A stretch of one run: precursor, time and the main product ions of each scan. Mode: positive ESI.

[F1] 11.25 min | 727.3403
240.0976:90 263.1392:278 314.2021:47 360.1903:999 368.1587:151 465.2099:96 727.3453:271

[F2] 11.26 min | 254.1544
208.0733:66 209.0832:101 210.0911:101 211.0992:81 222.0905:149 238.1212:999 239.1277:167 254.1539:935

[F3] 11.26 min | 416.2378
70.0657:143 144.1020:999 200.1269:85 239.1745:86 245.1531:87 253.1177:147 255.1365:155 273.1541:107 398.1923:111 416.2413:198

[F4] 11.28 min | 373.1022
137.0581:610 160.0514:631 173.0588:203 175.0764:999 201.0560:553 219.0631:701 231.0593:168 268.9945:143 337.1066:234 355.1111:142

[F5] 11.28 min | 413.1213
70.0670:248 72.0846:186 239.0704:999 265.0316:248 265.0619:186 377.2863:185 378.1325:297 395.1340:228 395.1688:190 413.1215:698

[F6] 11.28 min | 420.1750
137.0954:298 140.0693:288 177.1241:431 193.0916:257 195.1325:337 223.1369:484 241.1269:324 323.1562:999 344.1222:344 420.1749:284

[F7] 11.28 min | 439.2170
129.0729:70 141.0699:63 159.0773:80 160.0836:86 170.0724:63 187.0741:85 249.1102:677 250.1157:999 422.1621:64 439.2107:259

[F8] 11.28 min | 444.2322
72.0846:367 86.0948:289 200.1191:391 212.1275:856 251.0468:274 256.1190:221 297.1054:298 300.1588:240 309.1247:243 426.2039:999

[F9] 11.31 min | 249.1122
115.0547:968 127.0536:458 128.0624:938 129.0714:599 141.0707:999 144.0564:510 157.0642:434 159.0793:664 204.0784:660 249.1150:985

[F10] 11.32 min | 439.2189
147.0424:301 148.0461:205 204.1034:296 205.1025:258 249.1093:533 250.1153:999 292.1945:221 293.1981:260 326.1778:181 439.2178:918

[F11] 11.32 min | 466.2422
171.0864:277 179.0798:108 216.0848:119 249.1177:446 289.0649:137 376.1441:157 448.1311:299 448.2101:257 448.2417:214 466.2390:999

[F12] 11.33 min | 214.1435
55.0556:545 55.0640:163 65.0375:44 72.0808:999 77.0399:193 91.0559:157 140.0489:65 141.0494:195 154.0656:136 179.0714:220

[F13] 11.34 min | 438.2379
119.0502:88 144.0546:65 147.0444:596 187.0785:60 204.1006:520 249.1105:999 274.1949:89 275.1728:123 292.2025:382 438.2330:672

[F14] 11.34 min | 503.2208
70.0673:212 84.0460:53 116.0728:73 120.0836:121 121.0844:58 240.1021:72 263.1396:999 264.1413:86 388.1732:71 485.2125:80

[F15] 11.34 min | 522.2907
72.0821:480 181.0967:605 213.1194:551 280.1589:438 308.1577:428 379.2155:632 379.2367:999 407.2309:561 504.2328:568 522.2837:702

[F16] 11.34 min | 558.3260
70.0679:109 86.0977:59 120.0829:78 213.1224:999 219.1416:125 219.1573:94 247.1404:208 346.2119:66 415.2628:68 540.2142:83

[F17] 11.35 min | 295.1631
167.0599:462 168.0658:144 182.0798:677 196.0784:155 219.0913:339 248.0948:409 249.1534:145 277.0917:191 277.1173:221 295.1668:999

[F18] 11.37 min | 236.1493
55.0566:89 67.0555:370 81.0725:118 109.1004:535 132.0804:144 137.0930:84 147.1017:87 155.1067:999 162.0509:76 218.1584:132

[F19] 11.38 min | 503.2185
70.0665:201 84.0457:60 116.0687:84 120.0807:104 195.0796:49 240.1027:67 263.1382:999 388.1710:82 485.2482:57 503.2240:284

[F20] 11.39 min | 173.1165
55.0568:510 67.0543:495 69.0419:101 79.0526:216 88.0225:152 90.9034:999 103.0356:41 131.9182:46

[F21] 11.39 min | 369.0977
194.0693:611 205.0586:344 220.0528:310 222.0686:420 237.0920:450 265.0876:999 291.0700:303 297.1100:540 323.0826:394 323.1670:525

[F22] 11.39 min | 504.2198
70.0677:253 120.0796:135 122.0763:155 213.1093:213 263.1382:806 264.1408:999 338.1331:124 355.1711:127 486.2211:198 504.2161:829

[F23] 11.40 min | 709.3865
86.0987:152 147.0762:118 244.1278:999 336.1936:92 353.1602:107 353.1789:101 366.1964:163 372.1897:213 701.3978:167 709.3784:570

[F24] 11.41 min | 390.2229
72.0467:106 72.0823:52 86.0981:277 118.0494:286 144.0999:131 145.0592:91 173.1338:48 231.1327:999 233.1014:63 259.1259:77

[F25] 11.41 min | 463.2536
70.0662:159 72.0829:36 96.0433:42 173.1297:138 207.1081:36 229.1583:41 263.1353:534 403.1567:31 445.1844:99 463.2477:999

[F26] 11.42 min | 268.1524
77.0374:145 92.0545:127 136.0717:155 137.0457:233 150.0558:183 166.0856:999 178.0529:133 197.0721:419 211.0825:578 212.0920:483

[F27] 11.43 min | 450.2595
126.0914:123 239.1749:999 257.1950:108 267.1546:110 267.1685:116 386.1992:99 406.2010:102 432.1350:88 432.2408:193 450.2637:215

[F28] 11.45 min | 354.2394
70.0669:643 86.0974:92 98.0604:52 144.1012:775 155.1500:51 183.1508:342 211.1406:314 241.1532:999 269.1196:50 354.2365:211

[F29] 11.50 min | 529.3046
86.0988:494 187.0687:374 287.1570:433 300.1489:581 301.1570:702 414.2330:347 441.1140:252 511.1736:999 511.2489:450 511.2729:507

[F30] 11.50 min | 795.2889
177.0550:709 309.1004:999 409.0935:275 441.1267:105 441.1516:255 451.1819:91 525.1793:131 777.2676:289 777.3022:199 778.4109:180

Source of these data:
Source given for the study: vinegar
Acquired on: Agilent 5977B,  TripleTOF5600
Material: commercial vinegar
Study: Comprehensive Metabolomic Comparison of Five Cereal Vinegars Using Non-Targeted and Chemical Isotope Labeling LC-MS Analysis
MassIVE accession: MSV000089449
